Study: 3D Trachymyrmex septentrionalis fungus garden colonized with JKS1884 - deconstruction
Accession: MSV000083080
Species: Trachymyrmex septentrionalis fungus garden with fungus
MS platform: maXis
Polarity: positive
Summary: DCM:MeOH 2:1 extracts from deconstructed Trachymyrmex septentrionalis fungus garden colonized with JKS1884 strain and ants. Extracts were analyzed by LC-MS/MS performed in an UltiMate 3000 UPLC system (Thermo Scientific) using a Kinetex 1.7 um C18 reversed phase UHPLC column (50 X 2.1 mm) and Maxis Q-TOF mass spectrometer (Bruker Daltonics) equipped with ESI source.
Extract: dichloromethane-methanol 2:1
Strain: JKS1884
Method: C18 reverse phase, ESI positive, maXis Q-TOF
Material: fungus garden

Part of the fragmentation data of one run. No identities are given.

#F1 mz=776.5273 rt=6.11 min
ABUNDANT (>30%):
776.524
LESS ABUNDANT (5-30%):
107.076	184.071	206.124	262.059	370.132	385.164	385.198	391.244	427.270	463.266	465.305	467.292	483.296

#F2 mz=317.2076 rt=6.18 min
ABUNDANT (>30%):
317.205
LESS ABUNDANT (5-30%):
101.063	105.074	123.115	145.101	149.122	150.064	201.169	206.128	211.150	217.065	219.137	261.145	315.196

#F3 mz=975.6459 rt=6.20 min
ABUNDANT (>30%):
247.084	259.084	351.184	352.190	369.195
LESS ABUNDANT (5-30%):
229.073	241.074	248.093	333.170	334.185	339.191	370.194	387.211	395.171

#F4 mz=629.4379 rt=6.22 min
ABUNDANT (>30%):
317.208
LESS ABUNDANT (5-30%):
207.099	247.131	318.211	335.219
LOW ABUNDANCE (<5%):
351.187	369.191

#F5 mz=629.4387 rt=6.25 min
ABUNDANT (>30%):
317.208
LESS ABUNDANT (5-30%):
207.100	247.130	318.210	339.192	351.182	352.188	369.196	627.397
LOW ABUNDANCE (<5%):
333.173	335.222	337.233	370.196

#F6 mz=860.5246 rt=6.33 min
ABUNDANT (>30%):
184.075	256.130	355.196	381.251	440.250	612.408	667.374
LESS ABUNDANT (5-30%):
296.196	441.256	442.260	613.411	668.377	738.424	823.471

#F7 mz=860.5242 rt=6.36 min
ABUNDANT (>30%):
296.197	355.198	381.250	440.250	626.426	627.427	653.364	809.454
LESS ABUNDANT (5-30%):
184.073	256.127	441.262	442.265	654.372	724.402

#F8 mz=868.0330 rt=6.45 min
ABUNDANT (>30%):
355.198	381.250	440.249	626.421	667.378
LESS ABUNDANT (5-30%):
256.131	296.195	441.252	442.263	454.267	509.308	627.426	668.383	738.415

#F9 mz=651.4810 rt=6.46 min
ABUNDANT (>30%):
177.126	337.235
LESS ABUNDANT (5-30%):
166.098	178.129	195.101	195.137	207.100	235.132	319.226	338.236	339.191
LOW ABUNDANCE (<5%):
208.107	221.118	341.210

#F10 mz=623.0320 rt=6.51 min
ABUNDANT (>30%):
477.988	540.006	558.015	623.032
LESS ABUNDANT (5-30%):
289.942	331.953	351.963	393.971	413.977	415.972	455.986	457.983	475.993	541.008

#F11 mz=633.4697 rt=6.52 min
ABUNDANT (>30%):
319.224
LESS ABUNDANT (5-30%):
207.100	320.229	337.233	341.206	353.201
LOW ABUNDANCE (<5%):
208.102	321.230

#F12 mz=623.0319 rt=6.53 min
ABUNDANT (>30%):
477.988	540.006	558.016	623.032
LESS ABUNDANT (5-30%):
331.954	351.960	353.958	393.971	413.976	415.972	455.988	457.985	475.993	541.008

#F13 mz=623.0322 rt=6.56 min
ABUNDANT (>30%):
477.988	540.006	558.016	623.032
LESS ABUNDANT (5-30%):
289.942	331.954	351.958	393.969	413.976	415.973	455.985	475.994	478.989	541.008

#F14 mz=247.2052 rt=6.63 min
ABUNDANT (>30%):
107.051	135.082	163.111
LESS ABUNDANT (5-30%):
108.054	136.083	148.089	164.115
LOW ABUNDANCE (<5%):
109.068	121.065	124.087	191.105

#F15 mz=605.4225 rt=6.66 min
ABUNDANT (>30%):
605.421
LESS ABUNDANT (5-30%):
293.207	566.343
LOW ABUNDANCE (<5%):
105.072	109.100	121.062	161.093	163.114	258.215	262.243	277.208	357.217	379.195	433.305

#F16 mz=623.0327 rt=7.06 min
ABUNDANT (>30%):
477.990	540.005	623.032
LESS ABUNDANT (5-30%):
289.943	331.954	351.959	393.971	413.975	415.972	455.988	475.992	478.989	541.008	558.017

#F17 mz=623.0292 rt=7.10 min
ABUNDANT (>30%):
477.989	540.007	558.017	623.032
LESS ABUNDANT (5-30%):
289.943	331.954	351.960	393.971	413.977	415.973	455.985	457.986	475.995	541.010

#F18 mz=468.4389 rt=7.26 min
ABUNDANT (>30%):
311.293	368.350
LESS ABUNDANT (5-30%):
102.092	312.292	328.322	369.357	468.439
LOW ABUNDANCE (<5%):
123.117	184.172	313.299	370.361

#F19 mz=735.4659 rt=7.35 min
ABUNDANT (>30%):
236.150	335.219	463.265	474.378	487.267	501.280	575.354	647.374
LESS ABUNDANT (5-30%):
207.100	223.132	263.125	333.204	335.144	447.235

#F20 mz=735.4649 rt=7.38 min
ABUNDANT (>30%):
207.100	263.126	407.240	423.235	447.237	461.245	474.375	487.267	557.346	573.338	575.355	576.362	607.346
LESS ABUNDANT (5-30%):
435.234

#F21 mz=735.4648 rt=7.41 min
ABUNDANT (>30%):
236.150	407.237	423.234	435.231	447.233	451.317	461.251	474.379	487.264	498.376	557.348	573.349	575.354	607.345

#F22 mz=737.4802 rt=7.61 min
ABUNDANT (>30%):
447.234	461.252	474.380	475.377	498.382	577.365	607.343
LESS ABUNDANT (5-30%):
207.099	236.148	263.122	445.251	448.237	573.338	737.480

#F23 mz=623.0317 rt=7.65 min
ABUNDANT (>30%):
477.991	540.006	558.016	623.033
LESS ABUNDANT (5-30%):
289.942	331.955	351.960	393.970	413.978	415.973	455.986	457.985	475.993	541.009

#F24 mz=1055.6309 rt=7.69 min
ABUNDANT (>30%):
333.201	629.355	653.357	669.397	713.423	739.440	740.444	793.477	833.470	851.490	852.496	897.550	1009.582	1055.633

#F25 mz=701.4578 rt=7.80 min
ABUNDANT (>30%):
209.116	223.131	247.132	303.157	333.203	335.220	351.177	389.230	463.267	486.298	503.300	567.331	595.362	613.371

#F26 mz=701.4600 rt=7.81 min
ABUNDANT (>30%):
209.114	223.128	247.130	303.158	335.218	389.227	391.245	463.267	487.267	503.294	527.300	567.330	613.369	615.384

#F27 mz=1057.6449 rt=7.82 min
ABUNDANT (>30%):
429.223	589.328	629.362	723.455	741.456	853.504	899.558	1057.644
LESS ABUNDANT (5-30%):
389.228	590.343	643.380	795.503	900.550	1055.641

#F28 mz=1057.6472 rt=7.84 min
ABUNDANT (>30%):
331.188	333.199	389.236	611.354	629.356	683.409	723.443	741.451	899.551	1023.635	1057.647
LESS ABUNDANT (5-30%):
555.332	854.512	1011.593

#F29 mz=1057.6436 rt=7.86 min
ABUNDANT (>30%):
629.371	899.552	1057.650
LESS ABUNDANT (5-30%):
335.215	517.274	571.345	573.344	589.332	701.388	737.456	741.425	813.472	1011.599	1023.624

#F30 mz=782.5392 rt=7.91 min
ABUNDANT (>30%):
184.073
LESS ABUNDANT (5-30%):
201.037	203.052	320.255	390.297	404.310	582.361	782.540
LOW ABUNDANCE (<5%):
185.076	202.044	312.116	313.125	554.330	612.372

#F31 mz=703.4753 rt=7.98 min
ABUNDANT (>30%):
209.115	247.131	303.156	335.220	391.246	463.268	486.294	503.298	527.299	528.301	597.377	615.388	616.390
LESS ABUNDANT (5-30%):
351.176

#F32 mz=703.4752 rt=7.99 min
ABUNDANT (>30%):
211.058	223.131	247.131	303.157	317.208	335.218	351.177	391.246	463.269	486.297	527.297	597.376	615.385	616.391

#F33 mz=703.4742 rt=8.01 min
ABUNDANT (>30%):
223.131	463.265	487.266	575.356	615.386
LESS ABUNDANT (5-30%):
207.098	263.125	335.219	445.253	446.262	475.265	488.272	527.299	597.377

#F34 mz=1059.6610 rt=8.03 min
ABUNDANT (>30%):
589.325	613.341	629.365	739.444	773.438	901.568	1025.653	1059.662
LESS ABUNDANT (5-30%):
603.335	753.445	755.461	902.558	971.569	1013.596

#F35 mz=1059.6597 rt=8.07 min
ABUNDANT (>30%):
629.364	713.420	755.463	901.566	1059.656
LESS ABUNDANT (5-30%):
405.227	459.241	599.367	603.344	613.358	627.364	737.440	971.574	972.579

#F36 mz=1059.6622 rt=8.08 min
ABUNDANT (>30%):
389.224	629.363	667.388	901.560	1059.665
LESS ABUNDANT (5-30%):
429.221	445.255	599.352	613.337	617.372	641.370	643.374	853.515	941.589

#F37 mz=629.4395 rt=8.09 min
ABUNDANT (>30%):
247.127	317.207	318.209	335.215	501.318	541.345	542.350
LESS ABUNDANT (5-30%):
207.100	261.140	333.204	389.225	502.313	503.337	629.434

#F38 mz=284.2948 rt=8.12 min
ABUNDANT (>30%):
284.293
LESS ABUNDANT (5-30%):
282.277
LOW ABUNDANCE (<5%):
95.084	97.084	101.077	102.095	114.088	157.014	169.010	184.121	186.100	199.142	212.152	241.186

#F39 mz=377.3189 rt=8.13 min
ABUNDANT (>30%):
157.099	159.115	377.316
LESS ABUNDANT (5-30%):
142.077	149.130	158.103	160.120	171.116	183.115	195.115	197.131	211.145	251.177	253.189

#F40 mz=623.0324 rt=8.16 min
ABUNDANT (>30%):
477.990	540.009	558.017	623.035
LESS ABUNDANT (5-30%):
331.953	351.960	373.966	393.971	413.976	415.972	455.989	475.993	541.010	620.708

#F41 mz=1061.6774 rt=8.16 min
ABUNDANT (>30%):
973.584	1061.675
LESS ABUNDANT (5-30%):
333.203	587.353	589.335	603.347	629.366	641.363	683.440	755.461	813.476	901.566	903.584	974.589

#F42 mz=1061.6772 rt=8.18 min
ABUNDANT (>30%):
973.587	974.596	1061.679
LESS ABUNDANT (5-30%):
333.200	589.338	603.351	615.348	629.365	643.383	741.456	755.481	813.477	901.564	903.580

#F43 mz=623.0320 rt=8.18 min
ABUNDANT (>30%):
477.988	540.005	623.033
LESS ABUNDANT (5-30%):
331.953	351.958	393.970	413.976	415.970	455.986	457.982	475.993	541.010	558.016	620.705

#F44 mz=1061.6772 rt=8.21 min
ABUNDANT (>30%):
933.560	1061.678
LESS ABUNDANT (5-30%):
333.206	443.239	587.358	589.338	613.333	615.358	629.370	741.457	755.473	773.439	901.568	973.594

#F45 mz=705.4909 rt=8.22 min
ABUNDANT (>30%):
463.267	487.266	488.270	575.356	617.403
LESS ABUNDANT (5-30%):
207.099	211.058	223.131	263.125	464.269	475.266	557.345	576.359	618.406

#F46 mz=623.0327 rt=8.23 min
ABUNDANT (>30%):
477.989	540.006	558.017	623.033
LESS ABUNDANT (5-30%):
331.954	351.958	393.969	413.977	415.973	455.988	457.985	475.993	541.012	620.708

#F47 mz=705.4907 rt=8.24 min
ABUNDANT (>30%):
207.098	263.123	335.147	423.235	435.233	463.265	487.265	488.270	557.345	575.353	577.371	617.402
LESS ABUNDANT (5-30%):
335.218	576.356

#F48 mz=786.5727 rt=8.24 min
ABUNDANT (>30%):
184.074	280.263
LESS ABUNDANT (5-30%):
138.092	185.077	257.225	263.237	275.237	281.266	290.246	308.257
LOW ABUNDANCE (<5%):
273.221	388.319	554.493	588.494

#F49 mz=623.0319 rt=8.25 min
ABUNDANT (>30%):
477.989	540.006	558.016	623.032
LESS ABUNDANT (5-30%):
289.944	331.953	351.961	393.970	413.977	415.974	455.988	475.994	541.009	620.707

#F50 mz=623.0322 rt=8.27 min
ABUNDANT (>30%):
477.989	540.007	558.018	623.033
LESS ABUNDANT (5-30%):
331.952	351.960	393.970	413.978	415.971	455.988	457.981	475.994	541.007	620.711

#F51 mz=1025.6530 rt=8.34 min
ABUNDANT (>30%):
333.201	335.219	629.362	669.391	681.408	709.426	779.469	780.468	781.488	849.543	867.553	937.563	979.607	1025.655

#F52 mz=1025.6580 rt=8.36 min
ABUNDANT (>30%):
445.255	589.333	629.364	630.369	651.385	669.396	779.475	781.479	849.541	867.549	868.565	979.604	1025.656
LESS ABUNDANT (5-30%):
739.436

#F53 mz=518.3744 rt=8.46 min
ABUNDANT (>30%):
305.131	361.192	417.253
LESS ABUNDANT (5-30%):
249.069	306.136	362.195	418.258	473.316
LOW ABUNDANCE (<5%):
474.318

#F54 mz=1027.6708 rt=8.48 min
ABUNDANT (>30%):
629.367	669.401	781.488	782.493	869.572	939.585	1027.671
LESS ABUNDANT (5-30%):
335.218	557.346	717.453	757.490	763.474	870.580	940.589

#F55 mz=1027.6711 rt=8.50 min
ABUNDANT (>30%):
629.366	741.458	781.483	869.584	939.586	1027.675
LESS ABUNDANT (5-30%):
557.347	588.361	630.370	757.483	795.503	851.559	940.585	941.605

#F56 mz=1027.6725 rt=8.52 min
ABUNDANT (>30%):
629.366	741.462	939.580	941.599	1027.674
LESS ABUNDANT (5-30%):
589.337	630.372	723.447	742.460	781.487	869.577	940.585	981.632	982.638

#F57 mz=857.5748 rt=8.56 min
ABUNDANT (>30%):
335.216	377.227	393.350	411.363	545.348	617.371	681.396	751.476	769.490	770.497	857.572
LESS ABUNDANT (5-30%):
235.131	600.356	729.452

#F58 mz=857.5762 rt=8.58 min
ABUNDANT (>30%):
429.371	641.361	729.459	769.490
LESS ABUNDANT (5-30%):
335.216	417.221	430.377	545.343	577.335	617.367	711.443	730.453	770.481	857.577

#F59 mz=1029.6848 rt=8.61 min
ABUNDANT (>30%):
629.362	853.507	941.594	942.599	1027.671	1029.687
LESS ABUNDANT (5-30%):
335.216	445.254	571.363	643.382	739.465	755.471	781.485	943.610

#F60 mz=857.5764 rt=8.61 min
ABUNDANT (>30%):
429.367
LESS ABUNDANT (5-30%):
135.112	277.207	417.222	430.370	601.323	617.350	641.352	727.432	729.443	730.454	769.477	811.580	857.579

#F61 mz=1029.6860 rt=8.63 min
ABUNDANT (>30%):
629.364	853.509	941.602	942.603	1029.694
LESS ABUNDANT (5-30%):
333.202	335.219	739.471	781.487	783.503	795.505	813.478	854.511	923.591

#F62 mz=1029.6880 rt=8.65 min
ABUNDANT (>30%):
781.489	941.599	942.602	1029.685
LESS ABUNDANT (5-30%):
335.217	557.344	629.365	643.378	669.396	739.477	755.478	795.501	853.510	943.606

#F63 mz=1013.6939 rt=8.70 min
ABUNDANT (>30%):
925.604	926.609	1011.682	1013.691
LESS ABUNDANT (5-30%):
317.214	335.219	701.456	739.482	741.487	765.488	797.467	853.569	867.583	927.613

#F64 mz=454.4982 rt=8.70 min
ABUNDANT (>30%):
300.324
LESS ABUNDANT (5-30%):
142.121	301.329	452.515
LOW ABUNDANCE (<5%):
282.313	283.266

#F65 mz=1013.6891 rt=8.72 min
ABUNDANT (>30%):
317.210	701.459	741.492	755.505	853.583	885.565	923.589	925.602	926.608	1011.676	1013.693
LESS ABUNDANT (5-30%):
335.221	571.359	781.486

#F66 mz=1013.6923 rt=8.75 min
ABUNDANT (>30%):
629.366	699.454	885.574	923.575	925.607	1011.680	1013.687
LESS ABUNDANT (5-30%):
335.218	725.461	739.490	741.476	757.478	924.582	927.603

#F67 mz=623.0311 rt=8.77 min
ABUNDANT (>30%):
477.989	540.005	558.016	620.704	623.030
LESS ABUNDANT (5-30%):
331.954	351.958	393.968	413.975	415.972	455.986	457.983	475.993	541.006

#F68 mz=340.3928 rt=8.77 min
ABUNDANT (>30%):
340.392
LESS ABUNDANT (5-30%):
338.340
LOW ABUNDANCE (<5%):
107.091	142.123	144.135	149.135	163.144	240.238	257.263	282.271	311.353

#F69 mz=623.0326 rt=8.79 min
ABUNDANT (>30%):
477.990	540.006	558.016	620.706	623.033
LESS ABUNDANT (5-30%):
289.941	331.954	351.962	393.971	413.978	415.972	455.987	475.993	541.007

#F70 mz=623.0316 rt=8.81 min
ABUNDANT (>30%):
477.990	540.006	558.016	620.707	623.033
LESS ABUNDANT (5-30%):
289.942	331.954	351.960	393.972	413.976	415.971	455.987	475.994	541.009

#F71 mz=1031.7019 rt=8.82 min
ABUNDANT (>30%):
943.614	944.619	1031.706
LESS ABUNDANT (5-30%):
333.201	405.221	477.245	587.350	629.372	643.381	717.461	783.501	871.596	901.586	1029.686

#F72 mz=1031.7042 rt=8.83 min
ABUNDANT (>30%):
943.615	1031.704
LESS ABUNDANT (5-30%):
557.345	587.361	589.336	629.365	630.367	741.462	755.474	781.488	813.481	901.573	944.615	1029.688

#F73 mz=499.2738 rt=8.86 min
ABUNDANT (>30%):
219.175	499.278
LESS ABUNDANT (5-30%):
107.090	129.075	171.012	172.040	181.049	217.120	233.042	284.323	424.357	496.551
LOW ABUNDANCE (<5%):
137.130	389.223

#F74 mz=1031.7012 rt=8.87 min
ABUNDANT (>30%):
335.230	589.343	629.366	741.460	744.479	769.498	781.500	901.571	903.591	1029.708	1031.711
LESS ABUNDANT (5-30%):
487.279	713.467	763.486

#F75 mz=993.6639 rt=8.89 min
ABUNDANT (>30%):
333.202	629.369	653.375	669.390	709.431	721.425	737.468	739.458	755.474	779.474	819.508	865.544	947.617	993.661

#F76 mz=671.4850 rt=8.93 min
ABUNDANT (>30%):
543.363
LESS ABUNDANT (5-30%):
207.099	263.125	337.274	544.368
LOW ABUNDANCE (<5%):
335.150	545.369	583.395	671.491

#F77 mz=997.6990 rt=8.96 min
ABUNDANT (>30%):
335.218	505.274	597.380	669.395	739.473	740.483	757.493	819.507	869.576	907.591	909.611	910.605	995.677	997.701

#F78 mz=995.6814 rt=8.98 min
ABUNDANT (>30%):
333.207	335.220	597.378	779.509	819.510	821.522	822.517	861.556	889.588	907.596	908.594	909.610	910.613	995.684

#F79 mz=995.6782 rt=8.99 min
ABUNDANT (>30%):
335.221	669.401	779.500	781.481	797.515	821.523	861.553	889.579	907.590	908.597	909.606	995.680
LESS ABUNDANT (5-30%):
597.376	725.457

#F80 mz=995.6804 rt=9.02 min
ABUNDANT (>30%):
335.218	445.261	629.368	669.398	737.465	739.477	757.490	779.474	781.488	821.525	907.599	908.593	909.614	995.679

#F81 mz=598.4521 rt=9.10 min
ABUNDANT (>30%):
317.208	321.237	595.683	598.446
LESS ABUNDANT (5-30%):
282.282	311.293	315.194	318.213	319.220	322.242	341.200	594.686	596.688
LOW ABUNDANCE (<5%):
300.076

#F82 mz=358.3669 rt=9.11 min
ABUNDANT (>30%):
282.316	284.330	356.414
LESS ABUNDANT (5-30%):
283.318	285.338	355.412
LOW ABUNDANCE (<5%):
227.256	240.268	282.280	356.369

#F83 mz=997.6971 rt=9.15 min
ABUNDANT (>30%):
335.218	493.281	627.382	645.394	781.489	782.499	821.525	891.596	909.609	910.615	997.704
LESS ABUNDANT (5-30%):
321.168	739.475	822.522

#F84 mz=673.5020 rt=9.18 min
ABUNDANT (>30%):
209.119	433.292	544.413	585.418	586.417
LESS ABUNDANT (5-30%):
211.064	335.190	335.229	361.282	391.251	420.284	434.303	545.415	673.511

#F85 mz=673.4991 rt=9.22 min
ABUNDANT (>30%):
545.381	546.383
LESS ABUNDANT (5-30%):
207.100	263.119	339.294	361.262	433.295	671.382
LOW ABUNDANCE (<5%):
317.206	335.150	391.228	577.501	585.397	673.507

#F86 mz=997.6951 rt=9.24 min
ABUNDANT (>30%):
629.369	630.377	653.356	669.391	685.460	739.448	741.456	749.494	837.587	838.583	869.574	909.609	995.679	997.697

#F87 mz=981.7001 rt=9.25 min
ABUNDANT (>30%):
317.206	335.220	741.491	781.513	893.609	894.606	981.693
LESS ABUNDANT (5-30%):
589.352	669.461	742.492	780.582	782.532	805.530	875.601

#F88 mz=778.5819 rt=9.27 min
ABUNDANT (>30%):
778.575
LESS ABUNDANT (5-30%):
184.073	433.299
LOW ABUNDANCE (<5%):
105.074	227.201	293.207	434.302	435.320	577.393	616.522	671.415	707.634	759.534	775.546

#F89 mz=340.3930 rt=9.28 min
ABUNDANT (>30%):
340.390
LESS ABUNDANT (5-30%):
338.338	338.376
LOW ABUNDANCE (<5%):
95.088	110.106	121.062	139.125	270.274	320.346	322.347	323.127	323.180

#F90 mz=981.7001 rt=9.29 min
ABUNDANT (>30%):
541.350	557.341	701.471	741.492	742.488	765.492	836.577	853.587	854.584	891.607	892.604	893.615	894.617	981.699

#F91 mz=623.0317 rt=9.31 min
ABUNDANT (>30%):
477.988	540.006	620.706	623.032
LESS ABUNDANT (5-30%):
331.954	351.959	393.971	413.976	415.971	455.986	457.986	475.994	541.005	558.015
